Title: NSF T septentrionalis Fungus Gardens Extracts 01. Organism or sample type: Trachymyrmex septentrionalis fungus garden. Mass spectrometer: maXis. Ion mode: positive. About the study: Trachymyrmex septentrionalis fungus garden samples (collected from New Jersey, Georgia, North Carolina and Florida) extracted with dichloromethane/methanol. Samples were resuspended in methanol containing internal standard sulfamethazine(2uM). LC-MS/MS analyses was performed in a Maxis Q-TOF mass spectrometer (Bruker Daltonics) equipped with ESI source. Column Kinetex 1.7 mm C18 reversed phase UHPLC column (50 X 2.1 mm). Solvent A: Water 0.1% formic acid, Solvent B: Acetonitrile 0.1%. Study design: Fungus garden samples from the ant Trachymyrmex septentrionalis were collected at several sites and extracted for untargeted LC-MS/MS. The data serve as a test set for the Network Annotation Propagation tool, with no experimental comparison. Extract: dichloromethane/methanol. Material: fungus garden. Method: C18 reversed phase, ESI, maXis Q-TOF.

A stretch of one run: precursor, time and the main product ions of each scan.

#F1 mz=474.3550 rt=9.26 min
474.3545 (100), 362.2313 (40), 363.2327 (10), 250.1050 (5), 197.0803 (5), 364.2369 (4), 471.8568 (3), 321.1505 (3), 189.1657 (2), 396.2843 (2), 169.0837 (2), 360.1986 (2), 183.0616 (2), 207.1344 (2), 251.0435 (2), 360.3240 (2), 346.2539 (2), 197.0102 (2), 232.0954 (2), 414.2630 (1), 440.3284 (1), 404.2245 (1), 252.1229 (1), 362.1902 (1), 416.3484 (1), 301.2847 (1), 435.2665 (1), 472.4935 (1)

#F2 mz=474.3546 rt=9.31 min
474.3607 (100), 361.1925 (74), 362.2238 (63), 305.1273 (57), 248.0909 (22), 249.0653 (22), 363.2355 (21), 471.3334 (20), 250.1009 (17), 189.1114 (13), 364.3603 (13), 472.3357 (12), 241.1602 (10), 360.2122 (9), 413.2641 (9), 405.0390 (9), 249.0915 (8), 417.2520 (8), 194.0977 (8), 179.1404 (8), 196.1725 (7), 429.2869 (6), 433.3077 (6), 472.4924 (6), 414.2699 (6), 307.1422 (6), 443.3162 (5), 306.2359 (3)

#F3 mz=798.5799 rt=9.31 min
184.0735 (100), 413.2652 (77), 301.1379 (12), 617.4534 (8), 185.0753 (7), 195.0033 (7), 391.2855 (6), 392.2876 (6), 280.1591 (6), 796.6127 (6), 500.3878 (5), 748.5749 (5), 711.5151 (5), 712.5272 (5), 536.5059 (4), 279.1604 (4), 406.7698 (4), 605.5352 (4), 604.5419 (4), 474.3802 (4), 794.6389 (4), 517.3863 (3), 322.2393 (3), 537.5117 (3), 758.5856 (3), 741.4382 (3), 551.5165 (3), 566.5004 (3)

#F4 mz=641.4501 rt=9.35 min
477.3177 (100), 281.1369 (24), 478.3252 (23), 317.1829 (19), 235.1315 (19), 263.1329 (13), 335.1969 (12), 253.1401 (10), 382.2833 (9), 271.1749 (9), 299.1539 (7), 323.1931 (6), 309.2293 (6), 189.1644 (5), 282.1469 (5), 457.1737 (5), 190.1335 (5), 306.1784 (5), 209.1154 (5), 217.1886 (5), 348.1355 (5), 456.2481 (5), 579.3593 (5), 347.2159 (5), 467.3694 (5), 528.4721 (5), 336.2700 (4), 398.3023 (4)

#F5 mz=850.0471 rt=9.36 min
808.0027 (100), 790.5422 (22), 809.0063 (20), 847.6450 (14), 846.6260 (11), 589.4946 (11), 847.5412 (11), 577.5140 (9), 508.1434 (6), 195.1448 (6), 575.4824 (6), 313.2723 (6), 406.2347 (6), 591.4882 (6), 766.0654 (6), 551.3153 (5), 788.5155 (5), 220.1054 (5), 570.4911 (5), 188.1044 (5), 277.2119 (5), 455.2632 (5), 220.1833 (5), 505.3592 (5), 591.5269 (5), 675.4220 (5), 552.4924 (4), 467.3712 (4)

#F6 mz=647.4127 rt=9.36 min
647.4156 (100), 645.4422 (50), 281.1410 (34), 587.3946 (27), 263.1287 (23), 475.2745 (15), 476.2644 (14), 299.1502 (13), 644.4278 (13), 251.0941 (12), 256.2050 (12), 235.1323 (11), 236.1367 (11), 223.0951 (10), 588.3843 (10), 225.1087 (10), 283.1431 (10), 311.2910 (10), 194.1222 (9), 258.1950 (9), 223.1287 (9), 380.2037 (9), 586.4139 (9), 297.0796 (8), 383.0131 (8), 549.5265 (8), 267.0732 (8), 535.3264 (8)

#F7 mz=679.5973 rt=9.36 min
537.4834 (100), 477.3146 (77), 538.5025 (40), 358.1595 (27), 401.3334 (19), 366.3103 (15), 564.4966 (15), 411.3628 (13), 380.3039 (13), 384.3180 (13), 399.3479 (13), 279.2740 (13), 618.4330 (12), 383.3280 (12), 333.1870 (12), 397.3480 (12), 478.3299 (12), 677.4050 (12), 379.3283 (11), 359.1737 (10), 519.4068 (10), 662.5944 (10), 282.2743 (10), 386.2753 (10), 349.2873 (10), 375.1859 (9), 676.3927 (9), 184.0759 (9)

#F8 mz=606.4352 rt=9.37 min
276.1600 (100), 258.1477 (61), 336.1825 (47), 322.1649 (45), 606.4367 (42), 494.3118 (29), 217.1240 (20), 434.2885 (20), 259.1505 (17), 364.1823 (17), 277.1640 (16), 278.1671 (12), 189.1284 (12), 448.3048 (11), 295.1597 (10), 235.1530 (9), 294.1764 (9), 190.1205 (9), 603.4551 (7), 337.1807 (7), 435.2885 (7), 507.4006 (7), 462.1397 (7), 449.3231 (6), 437.3200 (6), 275.2126 (6), 436.3310 (6), 604.4258 (6)

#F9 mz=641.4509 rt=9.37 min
477.3160 (100), 641.4484 (22), 478.3300 (20), 263.1263 (18), 317.1860 (16), 205.1674 (12), 235.1322 (11), 271.1784 (9), 388.2464 (9), 281.1367 (8), 417.3017 (8), 335.1999 (8), 282.1450 (8), 318.1819 (8), 582.4318 (8), 272.2209 (8), 299.1586 (6), 579.4611 (6), 391.2790 (6), 385.2170 (6), 292.1489 (5), 471.3195 (5), 262.1522 (5), 367.2099 (5), 201.1669 (5), 255.1673 (5), 232.1254 (4), 254.1439 (4)

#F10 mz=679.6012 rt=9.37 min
537.4904 (100), 477.3152 (49), 365.3134 (48), 538.4908 (42), 677.4479 (41), 563.5016 (35), 379.3222 (34), 358.1585 (34), 239.2366 (32), 380.3301 (31), 677.4041 (28), 478.3191 (26), 677.5009 (25), 564.4988 (23), 411.3586 (22), 312.1673 (21), 401.3306 (21), 366.3048 (21), 383.3356 (20), 369.3088 (19), 395.3245 (18), 663.4871 (18), 403.3329 (17), 309.2275 (16), 339.2976 (16), 229.1497 (16), 384.3936 (16), 248.2430 (16)

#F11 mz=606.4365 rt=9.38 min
276.1578 (100), 434.2896 (81), 258.1465 (73), 336.1818 (70), 606.4346 (67), 322.1654 (66), 217.1207 (40), 235.1308 (31), 294.1715 (27), 495.3122 (23), 337.1793 (22), 304.1483 (21), 435.2930 (21), 189.1267 (19), 494.3071 (19), 277.1628 (19), 323.1646 (16), 382.1887 (13), 259.1501 (13), 318.1667 (11), 305.2518 (10), 448.3050 (10), 545.3972 (10), 351.2567 (10), 552.3570 (10), 247.0992 (10), 228.9416 (9), 603.4428 (9)

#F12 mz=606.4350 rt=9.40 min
276.1583 (100), 336.1801 (66), 322.1627 (62), 258.1471 (54), 434.2915 (45), 606.4334 (44), 235.1330 (38), 217.1213 (30), 364.1753 (26), 435.2897 (25), 494.3132 (23), 277.1642 (23), 382.1887 (18), 304.1515 (13), 294.1664 (13), 216.1398 (10), 383.1900 (9), 323.1689 (8), 189.1297 (8), 337.1823 (8), 230.1240 (7), 177.0844 (7), 448.3058 (7), 245.1187 (6), 322.1223 (6), 236.1345 (6), 190.1236 (6), 218.1287 (5)

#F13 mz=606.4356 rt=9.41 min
276.1595 (100), 322.1653 (82), 434.2881 (76), 336.1787 (48), 606.4288 (37), 258.1521 (36), 217.1235 (33), 235.1330 (30), 337.1816 (22), 259.1493 (16), 323.1665 (16), 189.1244 (14), 190.1205 (13), 435.2892 (13), 603.4633 (11), 298.2195 (10), 364.1692 (10), 338.1877 (10), 192.1413 (10), 494.3152 (10), 245.1168 (9), 277.1680 (9), 278.1785 (8), 382.1855 (8), 236.1357 (7), 260.1529 (7), 295.1465 (7), 218.1238 (7)

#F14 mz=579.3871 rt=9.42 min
579.3840 (100), 467.2623 (22), 281.1724 (12), 577.3697 (10), 465.2449 (7), 321.1987 (4), 280.2618 (4), 311.2885 (3), 466.2912 (3), 247.1248 (3), 391.0760 (3), 576.5306 (3), 466.2470 (3), 359.3396 (3), 185.1274 (3), 183.0968 (3), 384.2795 (3), 525.3446 (3), 562.4500 (3), 355.1212 (3), 200.1489 (2), 262.9987 (2), 299.2172 (2), 468.2534 (2), 521.3113 (2), 451.8249 (2), 469.2637 (2), 518.3762 (2)

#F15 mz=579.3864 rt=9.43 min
579.3840 (100), 577.3766 (29), 467.2508 (15), 523.3176 (13), 465.2451 (6), 184.0734 (5), 213.9420 (5), 254.9982 (4), 205.1289 (4), 346.6912 (4), 274.2194 (4), 336.3318 (4), 335.2193 (4), 576.4277 (4), 211.0687 (4), 377.1812 (4), 332.1328 (3), 468.2608 (3), 333.2701 (3), 497.2765 (3), 552.5231 (3), 296.1359 (3), 233.0915 (3), 464.2737 (3), 419.2754 (3), 265.1583 (3), 337.1255 (3), 386.2143 (3)

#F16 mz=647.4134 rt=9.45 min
647.4164 (100), 645.4786 (51), 587.3973 (28), 475.2692 (26), 281.1445 (24), 538.3432 (23), 235.1334 (22), 217.1176 (21), 588.3986 (21), 293.2066 (19), 223.1360 (16), 364.3557 (15), 263.1232 (13), 645.3978 (13), 233.0922 (13), 505.3478 (12), 271.0554 (12), 290.2263 (12), 215.1240 (11), 371.2535 (11), 644.4601 (11), 289.0898 (11), 352.1461 (11), 203.1386 (11), 373.3114 (11), 486.3940 (10), 193.1154 (10), 282.1401 (10)

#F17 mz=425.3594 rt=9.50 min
425.3581 (100), 314.1888 (10), 315.1895 (6), 299.1608 (3), 355.2300 (3), 423.3889 (2), 370.2488 (2), 213.0489 (2), 258.1292 (2), 357.2375 (2), 307.3024 (1), 275.2700 (1), 310.2836 (1), 185.9449 (1), 380.4294 (1), 324.0054 (1), 423.3159 (1), 408.2045 (1), 260.9397 (1), 356.2426 (1), 325.3456 (1)

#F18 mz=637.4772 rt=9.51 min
269.1510 (100), 223.1439 (83), 465.3305 (77), 251.1382 (74), 381.2755 (73), 353.2024 (63), 423.2798 (46), 577.4474 (41), 363.2518 (40), 335.2011 (31), 424.2810 (30), 553.4196 (29), 635.6244 (29), 441.2932 (25), 637.4818 (25), 554.4211 (24), 311.1558 (24), 354.2222 (22), 635.4567 (21), 312.1701 (18), 578.4564 (18), 307.1994 (18), 442.2979 (17), 336.2031 (17), 335.2708 (15), 466.3814 (15), 525.3544 (14), 423.3438 (13)

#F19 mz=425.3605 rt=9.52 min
425.3611 (100), 355.2307 (14), 423.3893 (8), 209.0053 (8), 243.1019 (7), 223.0063 (6), 260.1373 (6), 205.1599 (6), 312.8208 (5), 335.2372 (5), 360.3179 (5), 370.2490 (4), 298.2833 (3), 409.3889 (3), 211.8812 (2)

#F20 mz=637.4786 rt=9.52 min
269.1489 (100), 381.2760 (96), 465.3289 (76), 353.2082 (48), 223.1423 (42), 577.4535 (40), 466.3359 (29), 382.2814 (29), 335.2717 (21), 635.4495 (20), 307.1984 (20), 205.1328 (18), 291.1886 (17), 270.1510 (16), 209.0928 (16), 578.4496 (13), 553.4161 (12), 375.3273 (12), 445.3385 (11), 461.3698 (11), 463.2291 (11), 198.1286 (10), 493.3933 (10), 525.3621 (10), 581.2322 (10), 324.2100 (10), 637.4729 (10), 197.0499 (9)

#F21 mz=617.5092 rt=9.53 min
617.5103 (100), 199.1227 (13), 615.4736 (11), 589.4678 (11), 244.2195 (11), 245.9326 (10), 503.3479 (9), 263.1381 (8), 348.1669 (8), 435.2884 (7), 324.1289 (7), 314.2733 (7), 408.1349 (7), 614.6592 (7), 500.7664 (7), 426.3480 (6), 558.3808 (6), 387.2199 (6), 229.0790 (6), 429.3011 (6), 331.1300 (6), 615.4067 (6), 277.2191 (6), 572.3943 (6), 249.1599 (6), 373.9455 (6), 586.3298 (6), 364.3560 (5)

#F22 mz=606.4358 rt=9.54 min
322.1649 (100), 276.1588 (42), 304.1533 (27), 434.2912 (23), 323.1681 (17), 435.2923 (9), 388.2853 (8), 546.4141 (8), 416.2773 (7), 606.4350 (6), 305.1600 (5), 258.1471 (5), 277.1629 (4), 217.1193 (4), 547.4211 (4), 235.1308 (3), 207.1365 (3), 192.0640 (3), 216.1400 (3), 280.1573 (3), 262.1443 (2), 230.1556 (2)

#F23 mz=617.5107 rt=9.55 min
617.5153 (100), 615.4772 (35), 615.5719 (8), 375.2874 (7), 291.2179 (7), 283.0274 (7), 208.1729 (7), 206.1133 (7), 299.2670 (7), 305.2087 (7), 521.3591 (6), 553.2709 (6), 594.9453 (6), 292.3026 (6), 579.5399 (6), 418.3700 (6), 596.6241 (6), 599.6296 (6), 615.4225 (6), 490.4558 (6), 260.2333 (6), 615.6667 (6), 446.0682 (5), 233.1516 (5), 296.2429 (5), 340.2873 (5), 375.2518 (5), 237.1172 (5)

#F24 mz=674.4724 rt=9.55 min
671.4911 (100), 672.4901 (85), 239.0919 (55), 672.4424 (36), 237.0722 (28), 617.5225 (20), 617.3940 (16), 313.2676 (15), 257.1039 (15), 262.1815 (14), 221.0779 (13), 239.2341 (13), 672.6418 (13), 255.0871 (12), 323.1129 (12), 577.5073 (11), 578.5156 (11), 209.0447 (10), 467.3690 (10), 575.4924 (10), 193.0850 (10), 535.4771 (10), 268.9946 (10), 573.5011 (9), 563.4985 (9), 233.2266 (9), 614.4403 (8), 264.1359 (8)

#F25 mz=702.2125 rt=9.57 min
355.0694 (100), 563.5034 (84), 359.0286 (52), 299.0603 (37), 285.0079 (31), 356.0717 (27), 225.0425 (22), 341.0181 (22), 564.5066 (21), 429.0864 (21), 223.0623 (21), 360.0291 (18), 281.0495 (15), 357.0681 (14), 565.5176 (13), 266.9971 (11), 300.0621 (11), 371.1040 (10), 361.0250 (9), 301.0638 (8), 430.0963 (8), 303.0186 (7), 373.0812 (7), 226.0487 (7), 343.0159 (6), 286.0115 (6), 415.0341 (5), 297.0821 (5)

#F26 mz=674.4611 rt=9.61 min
674.4571 (100), 294.1334 (85), 672.4888 (50), 335.2180 (47), 391.2796 (46), 671.4786 (36), 421.2585 (34), 295.1412 (32), 614.4319 (23), 477.3153 (21), 392.2884 (19), 336.2236 (12), 182.0811 (11), 532.3612 (11), 535.4694 (10), 254.1552 (10), 537.4957 (9), 467.3773 (9), 417.2950 (9), 312.1508 (9), 361.2401 (9), 577.5208 (9), 322.2088 (8), 397.2773 (8), 337.2282 (8), 248.1241 (8), 422.2672 (8), 210.0795 (7)

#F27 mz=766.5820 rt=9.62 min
766.5812 (100), 748.5739 (32), 474.3767 (30), 334.1646 (19), 749.5789 (10), 750.5861 (10), 528.3486 (9), 661.5038 (8), 510.3446 (7), 475.3786 (6), 529.3615 (6), 332.1476 (5), 628.4785 (5), 352.1719 (5), 283.1146 (5), 236.1476 (5), 578.5200 (5), 662.5056 (5), 408.2397 (4), 577.5211 (4), 625.5144 (3), 579.5304 (3), 666.4912 (3), 316.1558 (3), 763.5105 (3), 325.2761 (3), 265.2523 (2), 456.3677 (2)

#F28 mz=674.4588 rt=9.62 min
335.2163 (100), 674.4582 (88), 391.2863 (57), 672.4940 (30), 671.4855 (29), 294.1346 (28), 468.3841 (26), 421.2549 (21), 295.1378 (19), 505.3913 (18), 565.2947 (18), 523.3933 (18), 524.4041 (17), 611.4716 (16), 312.1349 (16), 477.3208 (15), 313.2821 (15), 577.4055 (14), 248.1250 (13), 537.4841 (12), 361.2408 (12), 502.3224 (11), 250.1394 (11), 467.3728 (11), 549.3782 (10), 563.3352 (10), 614.4377 (10), 194.1270 (10)

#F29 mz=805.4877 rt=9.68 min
415.1743 (100), 527.2976 (71), 471.2336 (62), 528.3060 (42), 184.0724 (32), 802.5307 (27), 803.5461 (26), 563.2236 (25), 416.1806 (20), 267.1186 (18), 731.4369 (17), 802.5790 (16), 564.2388 (16), 803.5810 (15), 472.2377 (15), 801.6149 (14), 803.6383 (13), 803.6660 (12), 675.3396 (12), 630.4780 (12), 788.4815 (12), 675.3721 (11), 691.4399 (11), 619.2927 (10), 788.6110 (10), 577.5105 (9), 747.4989 (9), 395.1656 (9)

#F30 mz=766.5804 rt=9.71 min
766.5832 (100), 474.3777 (32), 748.5759 (24), 334.1645 (21), 352.1763 (10), 577.5202 (9), 528.3530 (8), 661.4927 (8), 749.5753 (7), 306.1732 (6), 288.1604 (6), 750.5783 (5), 662.5060 (5), 510.3412 (5), 389.2063 (5), 456.3675 (4), 578.5243 (4), 592.5278 (4), 475.3798 (4), 390.2088 (4), 332.1528 (4), 345.2144 (4), 236.1434 (4), 270.1458 (4), 603.5252 (4), 663.4712 (4), 410.2479 (3), 195.0041 (3)

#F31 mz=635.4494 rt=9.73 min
635.4469 (100), 633.4316 (67), 523.3248 (41), 521.3076 (25), 411.2012 (16), 603.5342 (12), 524.3137 (11), 632.4082 (10), 522.3159 (10), 339.2887 (8), 465.3760 (7), 467.3772 (6), 209.1351 (6), 175.1106 (6), 281.0624 (6), 340.2955 (6), 411.2443 (6), 632.5135 (6), 328.1068 (6), 633.5344 (6), 437.1866 (6), 489.4419 (5), 559.3316 (5), 604.5353 (5), 259.2418 (5), 391.1841 (5), 392.1930 (5), 582.2291 (5)

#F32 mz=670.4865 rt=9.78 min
610.4648 (100), 498.3445 (91), 573.4859 (82), 256.1559 (64), 228.0943 (59), 243.2112 (56), 211.0626 (54), 333.1996 (52), 317.2487 (49), 369.2386 (45), 264.1241 (41), 613.3828 (36), 308.1503 (35), 611.4726 (34), 643.4712 (33), 341.2129 (31), 266.1420 (30), 424.2721 (30), 625.3859 (29), 424.3272 (28), 388.3114 (28), 247.2010 (28), 386.2133 (28), 273.1295 (27), 479.3864 (27), 229.1405 (27), 368.2795 (27), 267.1181 (26)

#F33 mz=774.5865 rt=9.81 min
774.5876 (100), 758.5895 (60), 759.5944 (27), 498.3767 (16), 631.5635 (13), 512.3583 (9), 496.3626 (8), 236.1523 (6), 499.3925 (6), 632.5713 (5), 719.5124 (5), 195.0005 (4), 513.3598 (3), 760.5907 (3), 494.3794 (3), 593.4617 (3), 693.9949 (3), 497.3702 (3), 633.5562 (3), 494.3438 (3), 772.5652 (2), 772.4985 (2), 593.3685 (2), 771.5697 (2), 277.1021 (2), 389.2492 (2), 283.1452 (2), 631.6187 (2)

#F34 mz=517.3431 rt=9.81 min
363.1716 (100), 307.1110 (92), 251.0469 (40), 364.1719 (24), 308.1140 (13), 365.1794 (8), 190.1686 (6), 463.4000 (5), 419.2316 (4), 332.3613 (4), 433.3604 (4), 195.0966 (4), 420.2458 (4), 503.1801 (4), 299.0685 (3), 278.1288 (3), 252.0466 (3), 191.1047 (3), 419.2581 (3), 441.7926 (3), 253.1782 (3), 269.0545 (3), 465.3646 (3), 310.1768 (2), 366.2982 (2), 307.1873 (2), 409.2754 (2), 193.1230 (2)

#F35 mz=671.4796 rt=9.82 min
583.3965 (100), 584.4072 (43), 671.4820 (29), 669.4705 (19), 261.2208 (16), 313.2697 (16), 317.2473 (15), 575.5029 (14), 335.2222 (13), 573.4846 (13), 418.2621 (11), 431.2804 (10), 371.2265 (10), 247.1318 (8), 302.1789 (8), 585.3943 (8), 267.1302 (7), 669.4102 (7), 577.5219 (7), 192.1463 (7), 304.1608 (6), 571.3848 (6), 653.4694 (6), 391.2466 (6), 489.2857 (6), 610.4581 (5), 573.5795 (5), 335.2711 (5)

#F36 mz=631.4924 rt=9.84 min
629.4754 (100), 631.4836 (38), 614.4800 (26), 613.4750 (23), 243.0158 (21), 265.1978 (20), 356.0695 (18), 568.6960 (18), 277.2260 (18), 445.3609 (17), 628.5757 (16), 229.1933 (16), 221.0410 (16), 573.4611 (16), 193.1195 (16), 392.2793 (16), 575.4384 (16), 227.1410 (15), 479.4041 (15), 259.2215 (15), 259.1588 (14), 173.1198 (14), 243.2172 (14), 355.0689 (14), 549.3277 (14), 439.3514 (13), 177.0881 (13), 275.1987 (12)

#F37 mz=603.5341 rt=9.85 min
490.3124 (100), 601.4271 (75), 603.5356 (68), 376.1722 (67), 321.2328 (42), 600.4169 (42), 265.2507 (37), 177.0934 (35), 191.1398 (35), 285.0996 (34), 221.0801 (32), 349.2344 (31), 588.4561 (31), 201.1567 (28), 601.5560 (27), 275.1622 (27), 248.0116 (26), 299.1660 (25), 279.1295 (24), 337.2338 (24), 544.3452 (24), 573.4717 (24), 221.0466 (23), 228.9981 (23), 381.1631 (23), 310.3164 (22), 247.2343 (22), 507.4147 (22)

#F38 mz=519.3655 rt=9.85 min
519.3691 (100), 407.2402 (28), 408.2425 (25), 517.3768 (16), 517.5159 (15), 471.3805 (13), 517.4808 (12), 205.1973 (12), 364.1762 (11), 226.0416 (11), 233.1530 (11), 324.2303 (10), 307.1038 (10), 476.3794 (9), 171.0203 (9), 242.1765 (9), 477.3943 (9), 463.2932 (8), 486.4057 (8), 211.1326 (8), 273.0435 (7), 419.2355 (7), 488.5207 (7), 516.8404 (7), 299.0641 (7), 363.1725 (7), 347.1788 (7), 344.9757 (6)

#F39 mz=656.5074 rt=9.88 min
467.3724 (100), 383.2447 (62), 384.2472 (40), 468.3792 (25), 469.3759 (13), 239.2369 (12), 350.1946 (12), 313.2771 (11), 293.1335 (9), 294.1324 (8), 319.2352 (8), 351.3029 (8), 257.1435 (8), 291.2017 (8), 229.1967 (7), 269.1494 (7), 399.2368 (7), 277.1744 (7), 282.2971 (7), 321.2308 (7), 209.1328 (6), 465.2957 (6), 227.1050 (6), 362.3416 (6), 275.0869 (6), 341.2216 (6), 267.2615 (6), 352.2923 (6)

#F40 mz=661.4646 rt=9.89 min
661.4648 (100), 489.3524 (25), 467.3734 (10), 405.2266 (9), 490.3507 (6), 563.5040 (4), 659.5164 (4), 195.0957 (3), 383.2408 (3), 659.4673 (2), 295.1971 (2), 564.5164 (2), 529.4492 (2), 432.4330 (2), 257.0678 (2), 177.1608 (2), 234.1528 (2), 549.4734 (2), 406.2302 (2), 407.2175 (2), 317.1688 (2), 337.3153 (2), 443.3563 (2), 396.2476 (2), 658.8998 (2), 385.2599 (2), 232.1255 (2), 352.3545 (2)

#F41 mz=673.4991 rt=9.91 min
673.5013 (100), 573.4920 (21), 317.2482 (19), 335.2164 (16), 671.4783 (11), 313.2705 (10), 391.2411 (8), 574.4953 (8), 261.2216 (7), 339.2899 (7), 577.5129 (6), 366.2220 (6), 421.2765 (6), 309.1366 (6), 468.2544 (5), 496.2684 (5), 168.0135 (5), 563.1978 (5), 403.2506 (5), 439.2073 (5), 575.5305 (5), 261.2029 (5), 390.2024 (5), 467.3789 (5), 583.3896 (5), 191.1416 (4), 254.1830 (4), 505.3472 (4)

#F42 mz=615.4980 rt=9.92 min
615.5030 (100), 573.3137 (59), 221.0824 (43), 203.0737 (35), 523.4489 (21), 541.4613 (20), 257.1890 (19), 440.2040 (18), 175.0726 (17), 303.2654 (17), 503.3800 (17), 199.1399 (16), 574.3197 (15), 235.0999 (15), 197.1297 (15), 461.3108 (15), 222.0851 (14), 439.2003 (14), 597.4838 (14), 261.2550 (14), 257.2262 (14), 297.2421 (13), 412.3627 (13), 336.2567 (13), 337.2733 (13), 213.1702 (12), 189.1624 (12), 261.2285 (12)

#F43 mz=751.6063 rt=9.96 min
184.0713 (100), 563.5049 (75), 577.5168 (54), 276.2655 (53), 748.5788 (44), 280.2629 (43), 591.5355 (39), 613.5145 (39), 495.3670 (37), 733.5815 (36), 469.3497 (32), 749.5647 (30), 732.5771 (30), 470.3596 (28), 578.5130 (28), 213.1128 (27), 734.5818 (24), 526.4951 (21), 556.5059 (21), 474.3735 (19), 376.3163 (18), 494.3453 (17), 538.4921 (17), 564.5123 (17), 711.4850 (17), 277.2672 (16), 576.5063 (16), 475.3734 (16)

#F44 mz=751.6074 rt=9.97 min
276.2691 (100), 280.2650 (51), 538.4987 (38), 556.5114 (28), 510.5003 (22), 563.4985 (19), 376.3201 (17), 259.2394 (16), 184.0729 (16), 539.5037 (15), 469.3539 (13), 526.4936 (13), 277.2719 (12), 495.3693 (11), 294.2823 (11), 377.3220 (10), 213.1107 (10), 558.5260 (10), 748.5785 (10), 577.5198 (10), 749.5754 (9), 574.5207 (9), 394.3299 (9), 346.3085 (8), 711.4860 (8), 732.5806 (8), 281.2666 (8), 578.5152 (8)

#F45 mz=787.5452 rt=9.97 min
787.5430 (100), 785.5842 (76), 786.0114 (33), 785.5085 (33), 617.5080 (14), 727.5252 (14), 705.5402 (13), 195.0054 (12), 278.2257 (10), 702.5046 (10), 729.5546 (10), 283.1128 (9), 491.3686 (9), 706.5461 (9), 614.4284 (9), 311.1206 (9), 661.5911 (8), 574.5236 (8), 728.5204 (8), 228.1360 (7), 371.1804 (7), 461.2175 (7), 701.4994 (7), 458.2730 (7), 249.1117 (7), 497.3788 (7), 198.9737 (7), 260.1446 (7)

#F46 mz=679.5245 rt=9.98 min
335.1956 (100), 465.3309 (55), 595.4662 (32), 677.4905 (27), 679.5287 (23), 336.2018 (21), 353.1993 (15), 521.4026 (15), 466.3398 (13), 551.3218 (8), 563.5027 (8), 596.4803 (7), 363.2636 (6), 676.4640 (6), 568.4094 (6), 201.1653 (6), 384.3275 (6), 271.0687 (5), 347.2744 (5), 383.3304 (5), 621.4209 (5), 391.2716 (5), 677.4172 (5), 223.0884 (5), 267.1840 (5), 282.2816 (5), 301.1326 (5), 342.2597 (5)

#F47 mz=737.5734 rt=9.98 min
276.2669 (100), 719.5093 (86), 556.5161 (69), 593.5452 (67), 239.0540 (66), 592.5345 (61), 720.5195 (60), 510.5011 (48), 563.5094 (42), 538.4968 (39), 280.2659 (39), 593.3763 (34), 720.5893 (34), 564.5031 (31), 294.2754 (28), 721.5302 (27), 376.3230 (26), 735.5212 (26), 550.4922 (26), 558.5204 (26), 721.5855 (25), 339.2834 (25), 594.5440 (22), 551.5069 (21), 539.5041 (21), 549.4873 (20), 277.2771 (20), 453.2132 (19)

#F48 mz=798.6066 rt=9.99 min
798.6087 (100), 766.5884 (40), 767.5797 (26), 741.5406 (14), 305.1440 (12), 768.6020 (12), 709.5248 (10), 796.5685 (10), 560.3715 (9), 435.2794 (9), 477.3492 (9), 311.1154 (9), 323.1559 (9), 742.5358 (7), 309.0945 (7), 474.3795 (7), 476.1141 (7), 184.0801 (6), 366.2258 (6), 748.5718 (6), 453.3503 (6), 477.2853 (6), 231.2161 (6), 409.1737 (6), 367.1686 (6), 310.1734 (6), 321.1784 (6), 324.1654 (6)

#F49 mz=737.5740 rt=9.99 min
276.2699 (100), 593.5397 (40), 719.5135 (38), 538.4961 (36), 280.2622 (32), 558.5196 (24), 592.5380 (22), 720.5772 (22), 239.0564 (22), 294.2794 (22), 563.5091 (21), 556.5085 (18), 277.2697 (17), 580.3683 (17), 299.0592 (15), 526.5020 (14), 734.5815 (14), 735.5776 (14), 376.3166 (14), 594.5508 (13), 721.5113 (12), 281.0507 (11), 720.5108 (10), 593.3754 (10), 737.5746 (9), 344.9738 (9), 481.4011 (9), 540.5044 (8)

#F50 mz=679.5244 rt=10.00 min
335.1965 (100), 465.3327 (66), 679.5315 (54), 677.4946 (50), 336.2024 (46), 595.4619 (35), 353.2051 (33), 391.2555 (30), 251.1358 (19), 392.2664 (17), 365.2295 (13), 596.4605 (13), 677.4080 (13), 363.2724 (12), 382.2859 (10), 466.3267 (10), 280.2701 (9), 493.3900 (9), 521.3964 (9), 676.7030 (8), 281.2773 (8), 353.1143 (8), 452.3335 (8), 378.2396 (8), 578.4759 (8), 279.1362 (8), 265.1122 (8), 568.3792 (8)

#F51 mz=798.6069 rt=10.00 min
798.6093 (100), 766.5759 (39), 767.5932 (18), 474.3771 (15), 305.1514 (14), 719.5641 (14), 311.1168 (13), 309.0950 (10), 435.2876 (9), 475.3860 (9), 456.3716 (8), 794.5883 (8), 505.3935 (8), 796.5717 (8), 742.5534 (8), 184.0788 (7), 741.5582 (7), 524.3513 (7), 313.2711 (7), 795.6337 (7), 571.4801 (6), 607.4242 (6), 439.2788 (6), 270.0113 (6), 525.3708 (6), 225.0821 (6), 276.1311 (6), 560.3752 (6)
